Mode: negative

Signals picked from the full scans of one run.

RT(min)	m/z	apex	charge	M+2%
14.24	176.861	1.3e1	-	-
14.24	159.871	7.1e0	-	-
14.25	136.895	2.9e1	-	-
14.25	197.807	1.1e1	-	-
14.25	118.902	8.8e0	-	-
14.25	344.865	4.1e0	-	-
14.27	299.784	4.1e0	-	-
14.28	485.288	2.7e1	-	-
14.28	405.276	2.6e1	-	-
14.29	114.939	2.3e1	-	-
14.29	101.929	1.2e1	-	-
14.30	353.210	1.5e1	-	-
14.31	681.438	6.1e0	-	-
14.31	287.804	4.1e0	-	-
14.32	713.185	1.9e1	-	-
14.32	112.990	1.2e1	-	-
14.32	162.844	1.0e1	-	-
14.33	127.936	7.1e0	-	-
14.36	144.923	2.1e1	-	-
14.36	293.184	2.0e1	-	-
14.38	755.443	8.6e0	-	-
14.38	465.320	1.4e1	-	-
14.39	216.856	1.3e1	-	-
14.40	101.935	2.4e1	-	-
14.40	200.857	2.2e1	-	-
14.40	113.928	1.4e1	-	-
14.40	326.198	1.2e1	-	-
14.41	183.858	5.1e0	-	-
14.42	174.868	1.6e1	-	-
14.42	208.828	1.0e1	-	-
14.42	397.243	1.0e1	-	-
14.43	170.838	3.3e1	-	-
14.43	183.019	4.1e0	-	-
14.43	123.902	9.1e0	-	-
14.44	125.931	3.4e1	-	-
14.44	113.930	1.3e1	-	-
14.44	308.743	6.1e0	-	-
14.45	172.834	2.8e1	-	-
14.46	201.855	1.1e1	-	-
14.47	485.286	2.7e1	-	-
14.47	114.938	1.8e1	-	-
14.47	192.829	4.9e0	-	-
14.48	321.214	9.3e0	-	-
14.49	137.011	1.7e1	-	-
14.49	176.863	1.0e1	-	-
14.49	925.204	1.2e1	-	-
14.50	653.255	8.1e0	-	-
14.51	713.195	1.9e1	-	-
14.51	184.859	1.8e1	-	-
14.51	101.929	1.7e1	-	-
14.51	112.986	1.7e1	-	-
14.52	125.928	2.2e1	-	-
14.52	492.106	9.2e0	-	-
14.54	136.888	3.4e1	-	-
14.54	200.861	3.3e1	-	-
14.56	114.933	2.1e1	-	-
14.56	326.195	9.1e0	-	-
14.57	655.421	3.3e1	-	-
14.57	200.856	2.6e1	-	-
14.57	176.856	1.0e1	-	-
14.58	708.448	6.1e0	-	-
14.59	174.872	1.6e1	-	-
14.60	637.163	1.2e1	-	-
14.60	102.932	1.2e1	-	-
14.61	655.431	3.5e1	-	-
14.63	406.274	1.3e1	-	-
14.63	714.189	9.1e0	-	-
14.64	409.252	1.6e1	-	-
14.64	118.930	1.5e1	-	-
14.64	697.475	9.1e0	-	-
14.65	485.282	2.8e1	-	-
14.67	486.286	1.2e1	-	-
14.68	241.793	5.9e0	-	-
14.69	409.243	1.9e1	-	-
14.69	168.838	1.7e1	-	-
14.70	136.891	3.3e1	-	-
14.70	113.926	1.7e1	-	-
14.70	682.312	1.1e1	-	-
14.70	180.865	7.1e0	-	-
14.71	697.469	8.0e0	-	-
14.72	144.923	3.6e1	-	-
14.72	101.934	2.2e1	-	-
14.74	293.177	2.8e1	-	-
14.74	127.931	4.9e0	-	-
14.75	114.938	2.0e1	-	-
14.75	145.935	6.4e0	-	-
14.76	421.231	2.0e1	-	-
14.76	127.870	8.4e0	-	-
14.76	172.866	1.2e1	-	-
14.77	102.938	1.8e1	-	-
14.77	210.818	1.6e1	-	-
14.77	743.490	5.1e0	-	-
14.79	113.932	2.0e1	-	-
14.79	201.866	9.1e0	-	-
14.80	925.236	1.3e1	-	-
14.81	293.184	2.9e1	-	-
14.81	174.833	1.0e1	-	-
14.81	176.865	1.1e1	-	-
14.82	234.823	1.8e1	-	-
14.82	118.901	1.5e1	-	-
